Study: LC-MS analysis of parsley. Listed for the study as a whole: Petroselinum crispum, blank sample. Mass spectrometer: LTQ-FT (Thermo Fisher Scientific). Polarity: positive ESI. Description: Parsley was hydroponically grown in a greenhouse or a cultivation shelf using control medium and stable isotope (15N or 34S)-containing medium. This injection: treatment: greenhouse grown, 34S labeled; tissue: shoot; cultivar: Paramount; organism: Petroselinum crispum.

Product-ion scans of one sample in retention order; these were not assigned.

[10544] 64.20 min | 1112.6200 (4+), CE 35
m=591.7173 h=52
m=648.2482 h=229
m=648.9388 h=129
m=695.8501 h=74
m=705.0231 h=635
m=705.9669 h=66
m=859.5386 h=146
m=1013.1055 h=653
m=1050.5649 h=64
m=1051.2909 h=62
m=1364.0764 h=212
m=1365.1801 h=73
m=1408.6998 h=229
m=1409.7268 h=72
m=1518.6495 h=819
m=1519.3339 h=999
m=1519.9340 h=505
m=1575.7904 h=130

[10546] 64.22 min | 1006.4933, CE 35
m=310.0053 h=49
m=952.0549 h=39
m=967.7808 h=39
m=988.1415 h=999
m=989.0679 h=27

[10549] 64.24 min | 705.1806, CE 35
m=271.2470 h=221
m=316.3228 h=153
m=317.1143 h=135
m=447.1692 h=290
m=604.1906 h=212
m=605.7155 h=141
m=617.6279 h=539
m=629.1629 h=162
m=638.4959 h=223
m=642.0712 h=176
m=645.6568 h=315
m=651.3831 h=191
m=660.9223 h=164
m=670.3793 h=140
m=674.2243 h=257
m=687.5090 h=999
m=688.4409 h=204
m=697.5522 h=249

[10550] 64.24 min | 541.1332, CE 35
m=186.9807 h=179
m=199.0644 h=70
m=211.0741 h=157
m=213.0695 h=280
m=227.1366 h=81
m=229.0938 h=255
m=231.1164 h=999
m=247.0774 h=84
m=255.0892 h=615
m=273.0963 h=324
m=290.7736 h=91
m=359.1284 h=138
m=360.1075 h=65
m=377.1296 h=479
m=416.4598 h=88
m=422.8203 h=67
m=522.8005 h=227
m=523.4810 h=126

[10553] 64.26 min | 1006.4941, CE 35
m=309.9517 h=29
m=618.3041 h=25
m=826.3201 h=32
m=844.3837 h=49
m=925.6208 h=26
m=965.9448 h=28
m=976.8860 h=85
m=988.3047 h=999
m=994.8433 h=45

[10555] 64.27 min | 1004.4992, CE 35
m=308.3004 h=48
m=499.5340 h=25
m=713.5555 h=21
m=842.1611 h=35
m=946.3685 h=23
m=960.7869 h=22
m=985.7056 h=139
m=986.3142 h=999

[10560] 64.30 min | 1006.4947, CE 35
m=310.2144 h=40
m=530.4879 h=25
m=563.6127 h=27
m=654.0714 h=22
m=715.4384 h=34
m=778.8466 h=33
m=844.2930 h=48
m=917.6309 h=22
m=944.1095 h=29
m=951.4578 h=51
m=967.5480 h=20
m=988.3137 h=999

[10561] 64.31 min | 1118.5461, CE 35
m=671.3760 h=24
m=705.3843 h=54
m=776.3174 h=37
m=794.2693 h=536
m=818.5297 h=20
m=836.3229 h=25
m=884.3785 h=31
m=902.3658 h=44
m=920.5032 h=62
m=938.3239 h=26
m=956.3302 h=999
m=1064.4932 h=34
m=1082.3794 h=67

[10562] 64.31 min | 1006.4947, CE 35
m=309.9198 h=104
m=311.3262 h=71
m=503.0590 h=43
m=519.4292 h=49
m=740.7859 h=67
m=818.8357 h=40
m=821.1639 h=48
m=827.2607 h=23
m=845.3286 h=75
m=859.1918 h=22
m=861.2648 h=22
m=916.5776 h=42
m=921.3823 h=54
m=962.7135 h=32
m=989.3054 h=999
m=995.8409 h=34

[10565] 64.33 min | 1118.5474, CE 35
m=671.3549 h=45
m=705.4933 h=60
m=776.4405 h=42
m=793.8002 h=101
m=794.4089 h=458
m=818.4619 h=32
m=836.3833 h=34
m=902.3768 h=52
m=920.4254 h=60
m=938.4011 h=27
m=955.6024 h=85
m=956.3219 h=999
m=1064.5027 h=23
m=1082.2981 h=44

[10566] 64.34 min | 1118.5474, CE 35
m=672.4915 h=51
m=705.2043 h=38
m=706.3730 h=33
m=777.2849 h=56
m=794.4252 h=272
m=795.4745 h=540
m=819.4180 h=43
m=837.4585 h=49
m=903.5079 h=53
m=921.3069 h=86
m=939.4640 h=41
m=955.7126 h=36
m=956.7880 h=435
m=957.3978 h=999
m=981.2906 h=28
m=1065.4027 h=25
m=1083.2927 h=71
m=1101.3096 h=22

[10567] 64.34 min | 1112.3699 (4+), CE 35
m=591.8152 h=90
m=648.4247 h=356
m=695.9299 h=45
m=704.9047 h=460
m=705.6652 h=39
m=859.3330 h=51
m=1012.5806 h=129
m=1013.2944 h=158
m=1050.5294 h=45
m=1234.8005 h=57
m=1363.6486 h=46
m=1364.5782 h=101
m=1408.6982 h=83
m=1409.7264 h=43
m=1518.2919 h=572
m=1519.0663 h=999
m=1520.1151 h=54
m=1575.4030 h=99

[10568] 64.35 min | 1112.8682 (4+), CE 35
m=592.1769 h=29
m=639.5396 h=36
m=648.5170 h=187
m=705.0432 h=333
m=706.0967 h=24
m=860.8385 h=26
m=1012.9849 h=168
m=1013.6475 h=197
m=1296.7961 h=30
m=1364.5787 h=80
m=1408.7986 h=95
m=1409.6532 h=66
m=1518.6364 h=130
m=1519.5566 h=999
m=1520.3940 h=132
m=1550.8966 h=42
m=1575.1454 h=28
m=1576.2045 h=78

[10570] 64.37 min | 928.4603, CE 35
m=643.2797 h=61
m=677.3421 h=102
m=748.3687 h=79
m=766.2779 h=999
m=790.2999 h=33
m=808.2531 h=21
m=874.3917 h=53
m=892.4552 h=57

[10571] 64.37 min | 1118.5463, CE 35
m=671.5069 h=29
m=705.4714 h=53
m=776.5056 h=38
m=794.3068 h=556
m=818.4713 h=55
m=902.4564 h=33
m=920.4071 h=64
m=938.5411 h=35
m=955.3141 h=48
m=956.3456 h=999
m=1082.4019 h=58

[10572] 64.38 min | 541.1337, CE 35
m=187.0150 h=133
m=212.9409 h=189
m=229.1383 h=168
m=231.0719 h=999
m=251.1790 h=83
m=255.0360 h=538
m=265.8883 h=69
m=273.0844 h=358
m=327.2308 h=85
m=341.1446 h=72
m=359.1539 h=231
m=377.1570 h=640
m=422.3453 h=64
m=437.1646 h=80
m=483.3854 h=90
m=496.9605 h=91
m=522.3909 h=217
m=523.3416 h=251

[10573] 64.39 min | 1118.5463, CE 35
m=672.4536 h=29
m=794.5151 h=180
m=795.3707 h=367
m=903.5461 h=44
m=921.3721 h=42
m=939.3807 h=33
m=957.2322 h=999
m=1065.4031 h=24
m=1083.1887 h=50

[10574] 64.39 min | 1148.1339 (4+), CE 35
m=770.4924 h=127
m=813.0344 h=97
m=827.0690 h=199
m=876.6201 h=457
m=905.1985 h=181
m=912.0210 h=122
m=925.9414 h=344
m=926.5549 h=127
m=961.4340 h=538
m=962.3604 h=183
m=1334.2377 h=482
m=1334.9695 h=999
m=1370.0018 h=416
m=1370.8735 h=164
m=1419.4652 h=313
m=1420.3738 h=171
m=1468.7604 h=112
m=1526.3290 h=155

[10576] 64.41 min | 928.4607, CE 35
m=643.3127 h=94
m=677.3068 h=128
m=748.2696 h=79
m=765.7821 h=75
m=766.4077 h=999
m=790.3810 h=33
m=856.3919 h=25
m=874.4158 h=49
m=892.3853 h=64
m=910.3421 h=34

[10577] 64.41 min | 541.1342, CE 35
m=173.1891 h=72
m=185.1573 h=65
m=187.0301 h=51
m=200.9883 h=52
m=211.1388 h=185
m=227.2817 h=51
m=229.2049 h=339
m=231.0045 h=999
m=255.0101 h=311
m=273.1699 h=240
m=335.4177 h=46
m=341.2609 h=43
m=353.3297 h=59
m=359.2168 h=102
m=377.0309 h=311
m=407.3242 h=73
m=441.9689 h=46
m=523.1913 h=243

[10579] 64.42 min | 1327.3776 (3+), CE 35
m=771.1198 h=120
m=773.0349 h=134
m=1203.3887 h=122
m=1356.8955 h=408
m=1357.8612 h=862
m=1358.7939 h=180
m=1371.0529 h=287
m=1406.3778 h=200
m=1407.4109 h=322
m=1463.0563 h=603
m=1464.0859 h=860
m=1476.8976 h=223
m=1477.6649 h=289
m=1604.6809 h=590
m=1605.6149 h=999
m=1606.4974 h=257
m=1618.4929 h=275
m=1619.5524 h=251

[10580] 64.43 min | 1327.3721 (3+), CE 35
m=771.0956 h=170
m=773.1558 h=218
m=1202.9072 h=235
m=1356.9115 h=300
m=1357.7501 h=791
m=1370.8619 h=307
m=1371.7031 h=260
m=1406.6576 h=294
m=1407.3765 h=393
m=1462.8698 h=355
m=1463.7262 h=604
m=1464.4589 h=217
m=1477.1432 h=259
m=1604.6696 h=999
m=1605.6683 h=886
m=1617.9475 h=149
m=1618.5524 h=455
m=1619.4000 h=303

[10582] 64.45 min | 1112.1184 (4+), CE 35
m=357.1815 h=29
m=569.3164 h=46
m=648.2765 h=102
m=696.2577 h=47
m=696.9028 h=43
m=704.8125 h=119
m=705.6122 h=94
m=859.4529 h=64
m=1012.3810 h=100
m=1064.2604 h=32
m=1065.1079 h=21
m=1067.2607 h=26
m=1364.0537 h=135
m=1408.6857 h=92
m=1518.5563 h=999
m=1522.2943 h=30
m=1575.0570 h=70
m=1631.5702 h=25

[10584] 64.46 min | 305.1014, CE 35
m=202.9943 h=999

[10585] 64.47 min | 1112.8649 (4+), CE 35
m=591.6462 h=91
m=639.4811 h=46
m=648.3660 h=192
m=690.9100 h=64
m=704.9856 h=596
m=705.9763 h=57
m=859.3274 h=64
m=860.0062 h=47
m=1013.1471 h=235
m=1013.8394 h=105
m=1050.8665 h=40
m=1295.8525 h=38
m=1364.2220 h=62
m=1365.1003 h=175
m=1408.6918 h=78
m=1519.0480 h=807
m=1519.8647 h=999
m=1576.6947 h=44

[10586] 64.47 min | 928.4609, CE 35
m=643.3453 h=50
m=677.4593 h=90
m=748.1059 h=71
m=766.2724 h=999
m=790.3863 h=45
m=874.4942 h=51
m=892.2848 h=61
m=910.1990 h=28

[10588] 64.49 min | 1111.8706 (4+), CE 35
m=648.4153 h=309
m=673.4624 h=34
m=696.5264 h=67
m=704.8328 h=352
m=705.5382 h=164
m=859.9407 h=57
m=981.9050 h=37
m=1013.3434 h=253
m=1014.0577 h=72
m=1035.6761 h=34
m=1363.8051 h=62
m=1364.9508 h=215
m=1408.7114 h=99
m=1409.7478 h=43
m=1519.0389 h=992
m=1519.9025 h=999
m=1550.9725 h=31
m=1576.2999 h=115

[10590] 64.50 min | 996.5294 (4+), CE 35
m=860.6552 h=311
m=884.8202 h=330
m=910.0222 h=985
m=914.1697 h=426
m=934.0620 h=343
m=938.3976 h=549
m=976.1572 h=457
m=976.9482 h=307
m=1029.4495 h=387
m=1070.7334 h=742
m=1081.5059 h=999
m=1117.4891 h=325
m=1130.7472 h=564
m=1132.0474 h=380
m=1157.6140 h=343
m=1202.8569 h=464
m=1218.0371 h=463
m=1370.9830 h=424

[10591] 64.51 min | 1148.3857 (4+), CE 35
m=770.5145 h=320
m=826.8229 h=123
m=827.4357 h=202
m=876.6180 h=440
m=905.3760 h=115
m=925.7852 h=186
m=926.5618 h=582
m=938.9691 h=122
m=961.6339 h=999
m=962.5587 h=255
m=1334.5131 h=801
m=1335.4603 h=892
m=1370.1473 h=383
m=1370.9520 h=462
m=1419.4484 h=229
m=1420.3633 h=564
m=1469.4982 h=575
m=1526.0219 h=196

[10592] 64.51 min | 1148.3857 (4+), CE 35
m=826.8633 h=87
m=827.5350 h=164
m=876.6838 h=278
m=912.1138 h=68
m=917.3491 h=120
m=926.1576 h=235
m=952.8256 h=132
m=961.5173 h=630
m=1334.5045 h=999
m=1335.3685 h=542
m=1358.2462 h=98
m=1369.8917 h=237
m=1370.6998 h=76
m=1419.6022 h=246
m=1420.4174 h=168
m=1469.1945 h=298
m=1525.5995 h=69
m=1526.3121 h=82

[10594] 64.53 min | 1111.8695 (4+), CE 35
m=591.8174 h=78
m=648.2937 h=135
m=648.9531 h=47
m=695.9739 h=105
m=704.9927 h=428
m=859.5796 h=77
m=1013.1362 h=178
m=1069.3882 h=29
m=1295.6359 h=31
m=1364.1764 h=45
m=1365.0703 h=38
m=1408.6158 h=53
m=1409.6189 h=49
m=1471.1448 h=29
m=1518.6627 h=548
m=1519.4735 h=999
m=1520.6647 h=33
m=1575.7035 h=87

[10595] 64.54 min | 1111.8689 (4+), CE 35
m=383.1522 h=37
m=639.9287 h=45
m=648.3181 h=218
m=690.8055 h=72
m=696.5228 h=103
m=704.8616 h=230
m=798.6860 h=36
m=859.3628 h=102
m=955.3258 h=55
m=1013.0801 h=242
m=1248.8962 h=58
m=1353.7968 h=41
m=1364.0917 h=180
m=1408.7993 h=192
m=1518.6432 h=999
m=1519.6648 h=81
m=1574.8966 h=214
m=1576.1537 h=37

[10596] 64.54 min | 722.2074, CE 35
m=272.2379 h=21
m=346.3301 h=24
m=359.0388 h=28
m=363.2976 h=21
m=377.1046 h=161
m=407.1454 h=38
m=490.5461 h=25
m=541.0558 h=999
m=588.5907 h=23
m=654.3174 h=56
m=656.2960 h=23
m=664.0200 h=63
m=676.1437 h=25
m=677.1255 h=23
m=678.0102 h=34
m=703.3268 h=57
m=704.6115 h=85

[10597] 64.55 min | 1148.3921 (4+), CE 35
m=770.2656 h=110
m=826.8021 h=290
m=876.3960 h=201
m=877.0925 h=291
m=926.1628 h=764
m=961.4363 h=447
m=962.0989 h=477
m=1334.2321 h=238
m=1334.8695 h=356
m=1335.4950 h=999
m=1370.4708 h=650
m=1371.4147 h=105
m=1419.7268 h=392
m=1420.5966 h=217
m=1421.4557 h=100
m=1469.4940 h=265
m=1526.3333 h=137
m=1582.9030 h=109

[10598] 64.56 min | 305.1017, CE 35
m=202.9556 h=999
m=286.9378 h=24

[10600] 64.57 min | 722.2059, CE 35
m=345.1785 h=29
m=377.2717 h=75
m=523.4476 h=30
m=541.0270 h=999
m=559.1130 h=27
m=587.3058 h=33
m=644.5246 h=29
m=702.8328 h=33
m=703.4886 h=36
m=704.5539 h=50
m=705.4058 h=53

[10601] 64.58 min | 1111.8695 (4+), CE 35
m=591.4865 h=43
m=592.2866 h=29
m=648.5236 h=139
m=649.3269 h=37
m=696.0485 h=53
m=704.8502 h=233
m=705.5038 h=158
m=737.0181 h=41
m=859.4780 h=46
m=1012.9786 h=140
m=1013.6532 h=44
m=1050.7903 h=30
m=1364.6627 h=104
m=1365.2714 h=32
m=1409.6749 h=40
m=1518.2944 h=126
m=1519.0875 h=999
m=1519.8606 h=235

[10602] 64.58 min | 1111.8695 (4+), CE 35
m=522.0292 h=61
m=535.2128 h=51
m=640.2571 h=71
m=648.2653 h=184
m=649.0962 h=109
m=704.9029 h=315
m=705.7585 h=59
m=843.5841 h=58
m=850.6040 h=90
m=859.2708 h=134
m=1012.7092 h=171
m=1129.0502 h=87
m=1178.0603 h=85
m=1363.7747 h=340
m=1408.7167 h=72
m=1518.4768 h=999
m=1519.2969 h=51
m=1575.1488 h=100

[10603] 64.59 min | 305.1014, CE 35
m=203.0121 h=999

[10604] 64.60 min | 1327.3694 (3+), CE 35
m=772.7081 h=210
m=1120.2108 h=223
m=1203.5646 h=269
m=1357.7458 h=999
m=1358.6084 h=532
m=1359.3472 h=145
m=1407.5692 h=626
m=1408.3260 h=174
m=1420.6703 h=132
m=1463.0598 h=138
m=1463.6769 h=440
m=1464.4152 h=903
m=1465.5253 h=178
m=1604.9825 h=592
m=1605.7147 h=736
m=1606.4816 h=682
m=1607.3915 h=134
m=1619.5442 h=339

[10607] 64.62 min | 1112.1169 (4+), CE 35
m=535.6575 h=35
m=582.3374 h=38
m=591.9523 h=58
m=648.2460 h=110
m=648.9973 h=76
m=695.9339 h=28
m=696.7461 h=26
m=704.9014 h=306
m=705.7760 h=56
m=859.2347 h=27
m=1013.1934 h=295
m=1051.0029 h=42
m=1364.0245 h=54
m=1364.7740 h=31
m=1408.7714 h=82
m=1409.6774 h=28
m=1518.4126 h=198
m=1519.2404 h=999

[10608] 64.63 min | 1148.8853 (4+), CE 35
m=714.6732 h=113
m=827.3157 h=200
m=876.6088 h=456
m=926.0765 h=603
m=926.8834 h=192
m=953.3007 h=144
m=961.6962 h=999
m=963.8354 h=87
m=1118.7152 h=87
m=1334.6427 h=691
m=1335.4766 h=988
m=1370.0626 h=360
m=1370.9573 h=446
m=1419.9501 h=532
m=1469.4780 h=208
m=1526.2059 h=432
m=1554.3877 h=115
m=1609.8175 h=98

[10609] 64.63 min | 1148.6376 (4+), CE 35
m=770.4154 h=253
m=802.8032 h=136
m=827.4161 h=286
m=876.6195 h=834
m=905.2550 h=197
m=925.9528 h=589
m=961.4923 h=967
m=962.4253 h=169
m=995.2665 h=136
m=1334.3394 h=468
m=1335.1572 h=999
m=1369.9746 h=420
m=1370.8898 h=357
m=1419.5607 h=469
m=1420.3927 h=301
m=1468.9000 h=400
m=1469.8217 h=265
m=1525.9805 h=467

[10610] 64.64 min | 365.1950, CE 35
m=175.1461 h=49
m=185.0792 h=223
m=188.9040 h=46
m=203.0527 h=176
m=221.1524 h=67
m=263.1175 h=77
m=265.2276 h=60
m=267.0946 h=52
m=277.0022 h=124
m=303.3184 h=85
m=305.1713 h=159
m=307.0938 h=290
m=307.7288 h=48
m=319.3087 h=66
m=342.7852 h=67
m=347.1347 h=999
m=348.2513 h=139
m=349.0090 h=87

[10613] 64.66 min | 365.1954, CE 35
m=185.0587 h=90
m=203.0269 h=217
m=205.9645 h=46
m=207.2242 h=22
m=228.1802 h=31
m=253.3172 h=22
m=261.7890 h=39
m=262.9855 h=35
m=284.9836 h=26
m=291.1603 h=39
m=293.2533 h=27
m=305.2925 h=87
m=306.2845 h=38
m=307.2656 h=100
m=319.1367 h=40
m=337.3517 h=30
m=347.0502 h=999
m=356.7734 h=79

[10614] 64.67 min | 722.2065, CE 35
m=225.0887 h=25
m=230.9748 h=67
m=255.0685 h=73
m=293.1997 h=70
m=377.0995 h=126
m=445.4946 h=28
m=478.2889 h=24
m=500.1610 h=44
m=540.9736 h=999
m=559.3701 h=50
m=568.2668 h=33
m=575.2246 h=27
m=602.1003 h=32
m=672.6294 h=42
m=686.2898 h=43
m=690.3133 h=37
m=703.4295 h=42
m=704.5787 h=91

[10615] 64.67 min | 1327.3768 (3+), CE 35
m=1038.2537 h=111
m=1120.1768 h=116
m=1202.8104 h=105
m=1357.8228 h=629
m=1358.9775 h=206
m=1371.8372 h=150
m=1406.7482 h=177
m=1407.6914 h=461
m=1463.5135 h=392
m=1464.3149 h=737
m=1465.5795 h=181
m=1477.6201 h=295
m=1478.6638 h=93
m=1605.4056 h=999
m=1606.1931 h=363
m=1606.9193 h=195
m=1618.5424 h=134
m=1619.4862 h=269

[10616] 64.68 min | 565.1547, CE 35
m=271.1044 h=999
m=403.1755 h=28
m=433.0000 h=408
m=547.4536 h=30

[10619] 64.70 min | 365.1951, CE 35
m=118.9564 h=29
m=160.1162 h=23
m=162.2099 h=27
m=181.1437 h=26
m=184.9865 h=206
m=195.1658 h=28
m=203.0235 h=93
m=267.0561 h=34
m=271.1498 h=26
m=275.2657 h=36
m=277.1487 h=74
m=305.2315 h=41
m=307.3038 h=105
m=325.1440 h=34
m=338.2434 h=43
m=347.0570 h=999
m=348.3378 h=83

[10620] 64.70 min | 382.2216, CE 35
m=121.1249 h=60
m=139.1049 h=50
m=148.8582 h=76
m=239.0170 h=118
m=245.2852 h=61
m=266.9736 h=59
m=272.1571 h=56
m=291.0272 h=70
m=308.1349 h=57
m=319.0700 h=77
m=322.1043 h=98
m=323.8436 h=54
m=336.6581 h=69
m=347.0283 h=203
m=354.2780 h=57
m=362.8628 h=79
m=364.1482 h=999
m=365.0979 h=559

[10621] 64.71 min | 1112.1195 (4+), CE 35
m=582.9418 h=79
m=592.1024 h=46
m=639.5220 h=52
m=648.3044 h=103
m=648.9548 h=38
m=696.1030 h=60
m=704.7345 h=193
m=705.3514 h=150
m=859.7997 h=68
m=1012.6948 h=203
m=1013.3325 h=96
m=1408.8208 h=174
m=1409.9832 h=44
m=1413.9487 h=34
m=1518.6093 h=999
m=1519.3719 h=490
m=1575.4901 h=96
m=1576.2567 h=43

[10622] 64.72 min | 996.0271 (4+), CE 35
m=816.4897 h=266
m=860.4216 h=663
m=861.0453 h=256
m=878.9839 h=454
m=886.9717 h=296
m=905.8916 h=488
m=910.2008 h=999
m=938.7369 h=286
m=1070.5265 h=832
m=1071.5277 h=304
m=1081.7201 h=786
m=1082.6318 h=288
m=1130.8661 h=629
m=1131.7200 h=556
m=1188.3612 h=346
m=1206.5748 h=325
m=1216.4043 h=279
m=1357.3589 h=592

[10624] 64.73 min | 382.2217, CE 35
m=173.9332 h=29
m=219.1105 h=26
m=224.9752 h=26
m=234.2754 h=38
m=255.0692 h=27
m=282.3317 h=33
m=292.1669 h=96
m=295.2559 h=37
m=297.1756 h=57
m=314.7925 h=56
m=320.2176 h=27
m=321.9482 h=33
m=323.0155 h=31
m=333.0370 h=38
m=354.8853 h=58
m=364.1169 h=999
m=364.9773 h=737
m=375.0313 h=36

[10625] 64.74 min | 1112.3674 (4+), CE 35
m=634.5371 h=55
m=639.4111 h=73
m=648.1317 h=133
m=690.9857 h=80
m=695.8030 h=43
m=696.8794 h=98
m=704.9742 h=556
m=859.8076 h=46
m=954.7115 h=45
m=1013.0206 h=202
m=1065.0835 h=57
m=1363.5135 h=52
m=1364.1410 h=118
m=1408.9456 h=85
m=1518.6041 h=999
m=1519.3685 h=841
m=1575.2831 h=54
m=1705.8069 h=39

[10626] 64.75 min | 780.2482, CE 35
m=299.2728 h=154
m=368.4209 h=140
m=434.9696 h=175
m=451.5517 h=225
m=546.3775 h=154
m=599.0057 h=352
m=616.4286 h=169
m=617.5481 h=147
m=618.6011 h=262
m=647.4538 h=154
m=689.0207 h=155
m=719.5475 h=169
m=721.7366 h=228
m=734.5523 h=247
m=748.1998 h=262
m=749.1935 h=255
m=761.8219 h=999
m=770.4670 h=176

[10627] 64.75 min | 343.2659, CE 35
m=296.9819 h=24
m=307.2558 h=53
m=315.3307 h=94
m=325.3628 h=999

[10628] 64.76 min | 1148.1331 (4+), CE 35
m=770.7853 h=224
m=826.9296 h=323
m=849.4862 h=97
m=876.3690 h=193
m=896.7933 h=97
m=926.1228 h=154
m=926.8820 h=109
m=952.5840 h=118
m=961.4979 h=999
m=1334.3733 h=884
m=1335.4010 h=153
m=1369.6969 h=359
m=1370.6263 h=226
m=1419.7256 h=327
m=1468.7760 h=181
m=1469.6388 h=175
m=1525.5416 h=126
m=1526.1580 h=130

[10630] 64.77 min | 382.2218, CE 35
m=125.9465 h=47
m=216.1659 h=50
m=219.0554 h=64
m=253.9728 h=46
m=266.0939 h=68
m=288.2107 h=46
m=322.0928 h=133
m=322.9648 h=46
m=324.0314 h=44
m=340.8122 h=51
m=346.1479 h=87
m=346.9382 h=85
m=353.3096 h=51
m=354.3512 h=168
m=362.3582 h=57
m=363.3130 h=235
m=364.4212 h=999
m=365.1588 h=826

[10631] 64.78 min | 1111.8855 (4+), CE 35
m=583.0121 h=34
m=648.4148 h=161
m=695.9200 h=45
m=696.6889 h=29
m=704.9463 h=240
m=859.3735 h=24
m=1012.8430 h=231
m=1182.7736 h=24
m=1188.6208 h=58
m=1364.4829 h=129
m=1408.8506 h=65
m=1409.9288 h=52
m=1415.0103 h=34
m=1518.1998 h=136
m=1518.9684 h=999
m=1519.9586 h=23
m=1575.2267 h=91
m=1576.1057 h=24

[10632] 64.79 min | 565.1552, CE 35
m=271.1537 h=999
m=403.1548 h=34
m=433.1679 h=386
m=483.7311 h=33
